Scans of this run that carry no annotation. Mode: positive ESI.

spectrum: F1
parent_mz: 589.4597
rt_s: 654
587.5475: 999
367.1808: 217
153.0473: 184
310.3203: 184
586.5514: 173
233.0670: 171
239.1704: 171
282.1818: 171
215.0508: 165
505.3158: 162
545.3249: 154
543.4271: 151
174.1419: 149
581.9757: 149
177.0844: 146
435.3151: 143
586.4825: 143
169.0487: 140
193.1267: 140
307.1056: 140
392.3476: 138
326.1260: 135
506.3307: 132
479.3041: 129
586.6125: 129
473.4513: 127
175.1297: 124
531.4006: 124
534.8384: 124
547.2717: 121
552.2121: 121
216.9243: 116
417.3712: 113
534.5028: 113
285.2387: 110
301.1740: 110
$$$$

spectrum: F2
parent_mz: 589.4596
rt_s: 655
587.5460: 999
587.6377: 184
307.1054: 133
184.8874: 119
149.1305: 112
447.3542: 110
473.2737: 105
310.3048: 95
275.1963: 93
279.2239: 93
502.4063: 92
453.3148: 88
500.2877: 88
264.2645: 85
483.3117: 85
506.5675: 85
519.2448: 85
587.4912: 83
311.2789: 82
312.3214: 82
380.3564: 82
583.3861: 82
299.1660: 80
315.0499: 80
331.2108: 80
335.1877: 78
361.1436: 76
371.2348: 75
380.6898: 73
418.4722: 73
122.0871: 70
459.3214: 70
501.3108: 68
586.4871: 68
457.2764: 66
571.4351: 66
$$$$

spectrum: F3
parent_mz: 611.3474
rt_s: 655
313.1788: 999
553.3919: 529
314.1775: 259
554.3867: 208
609.3382: 207
315.1816: 175
195.0634: 173
239.0529: 159
310.3138: 132
193.0526: 127
263.1981: 120
555.3871: 115
106.0568: 106
149.0639: 104
281.2874: 100
123.0069: 95
300.3086: 95
581.3282: 95
209.1450: 93
277.1089: 93
232.0786: 92
609.4050: 92
337.2507: 90
314.2108: 86
593.2171: 84
147.1296: 81
221.0475: 80
86.0319: 78
284.1753: 78
304.1896: 78
223.0557: 77
256.1636: 77
269.1001: 77
566.4135: 77
279.2840: 75
85.0996: 74
$$$$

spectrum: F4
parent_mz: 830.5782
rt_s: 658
830.5764: 999
828.5605: 144
334.1690: 124
117.0879: 115
739.7751: 97
290.9483: 94
828.6225: 92
352.1748: 91
797.4213: 90
705.4976: 88
260.1632: 87
295.1193: 87
770.5430: 87
111.0650: 85
121.0945: 85
720.7165: 84
656.3976: 82
138.1499: 81
702.4386: 81
220.0238: 79
387.3327: 79
701.0063: 79
772.5596: 79
406.2148: 78
321.0991: 77
87.0457: 75
160.1065: 75
184.0699: 74
782.5540: 74
203.1328: 72
599.4714: 72
255.1510: 71
354.2572: 71
464.7471: 71
258.1600: 69
657.4727: 69
$$$$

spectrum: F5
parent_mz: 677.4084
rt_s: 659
677.4141: 999
674.4884: 208
675.5109: 196
553.3901: 187
408.2968: 180
177.1696: 178
673.5079: 176
321.2879: 171
566.4229: 157
215.1418: 144
385.2425: 144
675.4351: 141
553.4849: 139
156.1396: 135
661.6641: 125
623.3785: 123
665.5969: 123
169.1965: 121
292.3028: 121
466.3307: 114
239.2351: 112
420.2484: 112
424.2924: 112
313.1766: 107
470.6927: 107
310.3059: 105
410.2755: 105
95.0829: 100
275.2697: 100
579.5389: 98
264.2738: 96
341.2941: 96
381.3119: 96
617.4814: 96
675.6722: 96
675.2527: 94
$$$$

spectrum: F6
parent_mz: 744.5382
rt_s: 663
744.5349: 999
605.5466: 172
684.5056: 157
742.5238: 145
444.3328: 100
303.1855: 99
632.4209: 97
346.3432: 92
277.0730: 90
588.5525: 89
630.4000: 87
308.1560: 86
352.2577: 84
522.3031: 84
583.2190: 83
606.5530: 83
203.0923: 81
405.4132: 81
436.2575: 81
481.3566: 81
716.5640: 80
290.1459: 77
398.4590: 77
701.4946: 77
78.0912: 76
269.1005: 76
603.5706: 76
553.3788: 74
604.5233: 74
686.6427: 74
220.1916: 73
317.1922: 73
393.2226: 73
297.0831: 71
484.4144: 71
605.6283: 70
$$$$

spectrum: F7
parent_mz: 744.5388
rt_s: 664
744.5367: 999
742.5181: 206
309.1484: 180
604.5421: 161
636.4180: 143
684.5180: 115
308.1430: 100
742.6495: 99
141.1658: 95
87.0416: 87
276.1998: 85
741.5042: 85
251.0910: 84
235.1778: 83
635.3703: 82
730.9756: 82
269.1035: 79
699.4073: 79
207.0947: 75
741.7370: 74
526.9695: 72
606.5684: 72
306.1274: 70
308.1759: 70
255.0355: 69
479.2867: 69
219.0983: 68
277.2018: 67
377.3270: 67
493.3537: 67
528.6135: 67
742.7010: 67
86.0946: 65
153.0571: 65
295.0886: 64
350.1674: 64
$$$$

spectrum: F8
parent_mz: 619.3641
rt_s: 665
619.3680: 999
616.5688: 318
540.0038: 308
264.2676: 282
455.9895: 272
313.1807: 260
393.9735: 260
268.9959: 246
560.5159: 246
553.3948: 208
231.0290: 204
283.1443: 204
310.3083: 198
559.5106: 198
204.9689: 195
340.3683: 195
87.0434: 188
411.9873: 185
281.2609: 182
334.2095: 182
502.7630: 182
540.0828: 182
82.0648: 178
164.1100: 178
190.9037: 175
192.8008: 175
269.2535: 172
284.9333: 172
605.5934: 169
200.8575: 165
312.1880: 165
179.0739: 162
262.2540: 159
337.2801: 159
558.4940: 159
424.2503: 156
$$$$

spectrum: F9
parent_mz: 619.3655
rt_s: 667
619.3652: 999
264.2701: 760
540.0085: 576
393.9689: 350
477.9928: 275
377.3150: 271
331.9483: 267
456.0102: 259
604.4876: 259
338.3429: 255
567.6300: 251
582.4690: 251
617.5826: 251
304.1131: 247
314.1858: 247
374.3476: 247
384.2701: 247
282.2796: 243
79.8842: 234
414.9659: 234
455.9805: 234
573.3502: 234
247.1358: 226
373.9669: 226
558.0291: 226
554.0488: 218
399.2322: 214
152.1483: 206
360.2221: 206
438.1311: 201
492.2852: 201
308.9368: 197
350.9709: 197
170.8677: 193
475.9844: 193
130.0882: 185
$$$$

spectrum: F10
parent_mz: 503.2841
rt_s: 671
503.2838: 999
457.2791: 356
136.0657: 336
341.2390: 174
336.3033: 168
392.3054: 156
459.2524: 156
179.1329: 153
147.1205: 148
443.3201: 148
456.3304: 145
225.1008: 139
458.2839: 139
501.5261: 139
168.0685: 136
184.8880: 136
300.2686: 133
501.3788: 130
336.9963: 122
458.3582: 119
461.3763: 119
255.2394: 101
500.3649: 98
496.1805: 93
402.4695: 90
263.1569: 87
439.0779: 87
460.3521: 72
399.2361: 49
$$$$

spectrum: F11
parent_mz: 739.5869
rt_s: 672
308.1497: 999
306.1316: 327
290.1425: 300
615.5020: 300
164.0130: 239
736.4512: 202
326.1626: 168
684.5200: 162
695.4617: 159
597.4822: 157
407.2973: 151
682.5042: 149
378.2877: 134
572.3939: 134
697.4935: 130
234.1462: 126
400.2314: 126
288.1206: 124
289.1202: 122
156.1049: 120
522.5493: 120
87.0400: 118
280.1566: 115
297.2961: 113
496.2779: 113
149.1334: 109
269.0994: 109
735.4417: 109
113.8580: 105
269.2021: 105
183.8542: 103
270.1194: 103
414.2066: 103
597.8469: 103
432.2195: 101
636.0136: 101
$$$$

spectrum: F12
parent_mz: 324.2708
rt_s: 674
324.2707: 999
112.0253: 361
182.0948: 208
219.0714: 205
99.0146: 202
172.0754: 172
310.3112: 172
123.0795: 160
67.9378: 156
146.0319: 156
173.0730: 156
230.8624: 156
210.1088: 146
217.8873: 146
267.2019: 146
282.3114: 143
145.1828: 137
202.8679: 127
306.3146: 124
199.0665: 120
155.0701: 101
$$$$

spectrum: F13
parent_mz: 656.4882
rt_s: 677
656.4844: 999
544.3493: 368
317.2069: 222
225.0675: 159
432.2296: 155
375.2567: 153
546.3691: 153
211.0613: 135
243.0933: 116
286.1931: 114
616.4925: 111
121.0964: 109
165.0920: 107
501.3914: 107
208.1259: 106
391.8322: 106
433.2281: 102
623.3622: 101
278.2089: 99
402.0061: 99
190.1548: 97
197.0778: 97
338.1716: 97
575.4390: 97
580.1072: 97
429.3470: 94
654.0708: 94
196.2388: 90
222.1189: 90
248.2403: 90
571.9965: 90
577.9977: 90
319.2239: 89
654.6301: 89
268.1979: 87
313.2780: 87
$$$$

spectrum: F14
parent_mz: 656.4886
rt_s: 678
656.4876: 999
264.1195: 233
432.2379: 203
546.3817: 199
544.3608: 164
265.1244: 144
545.3589: 136
236.1301: 135
225.0753: 111
434.2438: 110
317.2155: 102
373.2326: 90
325.0968: 89
235.2299: 83
549.3528: 80
258.1084: 79
302.8014: 79
240.1980: 76
477.3204: 76
603.3947: 76
297.1996: 75
592.0372: 75
133.0641: 72
163.1464: 71
414.2139: 70
306.9735: 69
239.1117: 66
265.2747: 66
289.2346: 66
323.0785: 66
112.0727: 65
348.2621: 65
554.0079: 65
654.5541: 65
177.0026: 64
179.0698: 64
$$$$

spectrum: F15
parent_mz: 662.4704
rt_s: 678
659.5061: 999
660.5118: 367
662.4705: 365
547.3813: 196
225.0740: 191
658.5004: 181
489.3287: 166
546.3759: 137
58.9470: 131
549.3361: 131
180.0810: 125
551.3619: 123
225.0962: 120
324.3303: 120
252.2056: 118
84.0796: 116
397.3764: 116
434.2485: 116
210.1556: 112
377.1897: 112
439.2021: 112
466.3117: 112
243.0872: 110
297.2017: 109
308.1518: 109
521.2178: 109
523.4595: 109
326.1371: 107
524.4802: 107
280.2686: 103
308.2565: 103
321.2410: 101
437.7577: 101
549.3802: 101
207.0640: 99
209.0820: 99
$$$$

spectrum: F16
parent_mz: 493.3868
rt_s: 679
493.3850: 999
381.2613: 786
382.2635: 403
269.1356: 332
383.2619: 118
426.7954: 55
299.8166: 49
405.2810: 48
220.0823: 45
262.1930: 45
337.8026: 45
107.0830: 45
314.1195: 43
319.8031: 43
222.0804: 41
380.1319: 41
343.3493: 41
296.8089: 40
336.8059: 40
366.1705: 40
223.1270: 39
240.1085: 38
314.8210: 37
326.8194: 36
335.3045: 36
431.2397: 36
450.2520: 36
334.8169: 35
258.1498: 34
330.6506: 34
264.2636: 33
490.4618: 33
195.8797: 32
381.3965: 32
413.8215: 32
270.1419: 31
$$$$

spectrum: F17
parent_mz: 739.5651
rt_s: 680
308.1505: 999
739.5582: 900
164.0086: 373
575.4257: 356
695.4608: 237
391.2803: 212
736.4446: 199
576.5110: 194
223.0917: 179
185.1174: 164
228.9250: 164
737.5079: 164
288.1254: 159
597.4807: 159
288.1908: 154
323.2035: 154
392.2770: 154
576.4327: 154
307.1266: 149
599.5046: 149
231.2166: 146
245.1276: 146
582.7628: 146
736.4812: 146
364.1876: 144
479.2348: 144
693.4307: 144
311.2968: 141
558.4662: 139
269.1037: 136
438.3025: 136
616.4876: 136
661.2025: 136
228.1317: 134
306.1555: 134
326.2195: 134
$$$$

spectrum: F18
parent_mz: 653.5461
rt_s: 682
264.1236: 999
264.2687: 433
225.0778: 277
544.3615: 271
265.1251: 190
192.1382: 172
373.2332: 162
266.1270: 152
282.1319: 127
262.1070: 126
546.3800: 126
236.1255: 106
545.3656: 106
432.2343: 102
179.1433: 100
235.1232: 99
286.1966: 97
150.0936: 95
326.3130: 95
267.0858: 92
282.2766: 89
235.2329: 87
207.8393: 85
376.3665: 85
181.1175: 83
207.0634: 83
500.3062: 82
395.2592: 80
265.2707: 79
123.0776: 78
251.3130: 78
433.1656: 78
588.5312: 78
150.1276: 76
267.1833: 76
221.0773: 75
$$$$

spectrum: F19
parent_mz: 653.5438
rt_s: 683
264.1233: 999
264.2674: 500
262.1076: 318
544.3657: 314
282.1338: 265
190.1237: 259
546.3765: 216
283.2828: 205
225.0743: 181
339.2937: 172
93.0756: 170
107.0480: 161
265.1237: 154
394.2676: 152
193.8844: 148
545.3576: 146
207.0668: 141
352.3358: 141
140.8590: 128
432.2340: 126
169.0513: 124
651.5993: 124
380.3218: 118
150.0890: 117
264.1730: 115
440.3315: 115
194.1391: 111
237.1258: 109
282.2794: 109
434.2790: 109
589.4954: 109
192.8892: 107
221.1511: 107
266.2676: 105
218.1226: 104
313.2709: 104
$$$$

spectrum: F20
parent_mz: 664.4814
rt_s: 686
664.4746: 999
661.4675: 863
225.0716: 807
662.4631: 774
264.2682: 657
506.3815: 577
377.1915: 474
227.0906: 455
552.3521: 455
439.2194: 413
400.3810: 389
604.5611: 385
633.9324: 338
226.0733: 333
251.1991: 314
551.2823: 296
551.3897: 291
341.2983: 286
367.3272: 286
165.0917: 282
97.1033: 272
81.0665: 267
189.1635: 267
551.3470: 267
379.1866: 263
507.3819: 263
242.2816: 258
490.3158: 258
208.0654: 253
280.2580: 253
627.5024: 253
662.6177: 253
203.1344: 249
661.5457: 249
661.6132: 249
624.1705: 244
$$$$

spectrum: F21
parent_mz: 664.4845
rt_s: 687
662.4735: 999
661.4639: 483
664.4854: 443
225.0763: 349
661.5226: 303
383.1457: 277
264.2746: 268
550.3674: 265
620.5222: 265
495.2703: 262
489.3133: 250
608.4006: 250
161.0711: 221
601.4728: 213
261.1674: 204
286.1766: 204
545.5717: 195
207.0633: 183
341.1871: 183
552.3281: 183
226.0768: 175
394.2602: 175
442.2612: 169
491.3784: 169
179.0689: 163
603.4573: 163
513.9731: 160
551.3450: 160
559.4348: 160
135.0804: 157
151.1524: 157
451.3244: 157
311.2900: 154
314.2466: 154
353.8715: 154
594.4292: 154
$$$$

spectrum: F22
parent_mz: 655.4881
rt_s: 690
546.3743: 999
655.4910: 939
317.2096: 749
264.1216: 575
252.1233: 530
219.1278: 515
413.0129: 492
163.0803: 484
223.0619: 469
439.2142: 469
260.1754: 454
500.3814: 454
280.1186: 447
298.2764: 447
650.3292: 447
310.3189: 439
499.3903: 439
551.3325: 439
334.2336: 431
456.9707: 431
544.3643: 431
231.9001: 424
443.3734: 424
158.9637: 416
547.3773: 409
607.4049: 409
545.3715: 386
241.0704: 371
150.1226: 363
434.2441: 363
264.2732: 356
653.3586: 356
319.2096: 348
652.5717: 348
192.1335: 340
236.1250: 333
$$$$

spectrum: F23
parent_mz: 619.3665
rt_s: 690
619.3694: 999
540.0061: 465
264.2682: 409
617.5112: 243
283.2547: 239
573.3579: 232
485.4033: 219
617.2625: 219
269.9358: 212
174.9614: 201
279.0982: 194
527.3667: 184
145.0849: 180
393.9716: 180
414.9584: 177
557.0060: 173
289.9414: 170
351.2471: 170
355.2372: 170
455.9893: 166
491.2852: 166
353.8033: 163
604.4103: 160
213.0093: 156
244.1574: 156
278.9786: 153
330.8457: 153
477.0005: 153
298.1974: 146
371.2431: 146
415.9673: 146
533.4471: 146
252.1233: 142
461.3752: 142
308.1481: 139
616.6124: 135
$$$$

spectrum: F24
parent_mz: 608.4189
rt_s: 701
608.4200: 999
264.2699: 126
250.2513: 119
344.3214: 116
111.1168: 114
197.1777: 111
308.2799: 107
605.4665: 99
310.2340: 95
596.7115: 95
355.0715: 90
284.2753: 88
138.0534: 85
335.3072: 85
605.3963: 85
324.3113: 82
330.8340: 82
314.2842: 78
87.0451: 77
311.2923: 77
606.6834: 77
593.5453: 75
283.2774: 73
503.4396: 73
606.6002: 73
223.0792: 71
309.3244: 71
475.2994: 71
291.1605: 70
564.4796: 70
211.0925: 66
489.9191: 66
533.4772: 63
604.4186: 63
208.0823: 61
431.8826: 61
$$$$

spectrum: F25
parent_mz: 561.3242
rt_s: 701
561.3233: 999
559.5156: 602
559.3783: 534
310.3158: 182
515.3153: 180
558.6901: 129
281.2903: 123
457.2713: 121
299.3030: 117
252.2837: 113
338.3169: 111
265.3173: 109
155.0652: 105
282.2884: 103
209.1159: 101
313.1293: 101
519.3345: 99
490.3063: 97
411.2685: 95
292.2707: 93
452.9839: 93
450.3519: 91
473.1388: 87
558.6008: 87
517.1939: 85
559.4324: 85
499.9844: 83
443.7574: 81
262.2534: 79
516.3105: 75
553.9265: 75
215.1582: 73
324.3042: 73
399.2238: 69
558.3894: 65
543.5194: 63
$$$$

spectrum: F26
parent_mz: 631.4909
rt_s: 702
474.3130: 999
530.3722: 727
631.4894: 549
586.4380: 376
418.2456: 224
419.2566: 219
531.3802: 214
319.2175: 166
587.4410: 159
286.1789: 156
313.2716: 140
475.0518: 140
549.5467: 140
311.9626: 137
320.2237: 137
225.0430: 132
291.1978: 132
530.2269: 132
590.5271: 132
321.2328: 130
570.5382: 128
264.2725: 125
468.5278: 125
475.3107: 125
274.2107: 123
525.1992: 116
589.3490: 116
629.3702: 116
95.0895: 113
588.4710: 113
334.1942: 111
363.1954: 111
448.2914: 111
585.3840: 111
560.5091: 106
124.0761: 104
$$$$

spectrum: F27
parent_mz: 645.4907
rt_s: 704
608.4191: 999
264.2652: 256
262.2500: 149
609.4228: 129
331.1522: 97
126.1305: 92
561.9744: 84
242.2843: 83
265.2719: 83
381.2711: 81
266.2863: 79
504.4257: 75
501.4834: 73
643.3405: 73
252.2584: 71
406.1847: 71
282.2879: 69
626.6502: 67
291.2181: 60
531.3809: 60
211.0838: 57
303.1706: 57
497.3741: 57
577.4844: 57
586.4666: 57
608.2021: 57
643.6127: 57
476.3525: 55
588.4131: 55
642.5894: 55
133.0774: 53
193.1234: 53
607.0457: 53
492.3728: 52
630.6574: 52
177.0869: 51
$$$$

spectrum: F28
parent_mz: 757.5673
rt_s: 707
757.5734: 999
184.0744: 313
356.0708: 246
229.1330: 173
645.4480: 171
124.9973: 142
223.0654: 142
287.1798: 134
579.0076: 134
120.9720: 126
299.0691: 126
224.9099: 122
589.3180: 120
146.9830: 118
264.9042: 118
254.1448: 116
601.5511: 116
255.1123: 114
344.1091: 112
551.5082: 112
591.5544: 110
402.2340: 108
697.4680: 106
479.3227: 104
197.1340: 102
454.3239: 102
574.4852: 100
573.4913: 96
587.4615: 96
698.4850: 96
713.6997: 96
755.6411: 96
715.4267: 94
150.1351: 92
702.4804: 92
753.6425: 92
$$$$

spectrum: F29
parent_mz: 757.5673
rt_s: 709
757.5700: 999
645.4377: 115
184.0715: 113
646.4526: 102
515.3817: 61
755.5612: 60
355.0621: 58
206.1343: 48
660.5879: 47
703.8852: 46
711.4948: 40
223.0556: 39
701.6298: 38
313.1190: 37
276.1565: 36
487.3080: 36
648.4588: 36
99.0779: 36
432.2612: 36
340.1331: 35
429.0784: 35
645.5413: 35
87.0433: 34
203.1343: 34
351.1981: 34
689.6445: 34
189.0732: 33
285.0973: 33
416.0355: 33
146.9823: 33
359.0346: 33
219.0892: 32
680.5341: 32
753.8252: 32
485.2666: 31
574.4885: 31
$$$$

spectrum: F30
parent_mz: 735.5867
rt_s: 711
391.2586: 999
409.2684: 464
279.1371: 352
184.0708: 289
521.3943: 289
735.5850: 243
164.0083: 237
280.1321: 235
392.2594: 235
677.4786: 235
391.0299: 229
200.9703: 213
620.3584: 207
286.1125: 197
494.4276: 188
675.5148: 188
301.1122: 183
293.1320: 180
335.2609: 177
207.1063: 175
623.4629: 175
117.9604: 172
274.1951: 166
391.6552: 166
443.2146: 166
281.1911: 164
619.3636: 156
235.1110: 153
185.0858: 147
484.3136: 147
689.4351: 147
478.2215: 145
242.2882: 142
267.0825: 142
615.5503: 142
521.3221: 139
$$$$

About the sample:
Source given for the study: Homo sapiens
Acquired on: maXis
Preparation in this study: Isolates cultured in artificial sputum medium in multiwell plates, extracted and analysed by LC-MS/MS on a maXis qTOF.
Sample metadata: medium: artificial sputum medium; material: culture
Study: CF Strains ASM Media
Tags: Cystic Fibrosis, isolates, pathogen
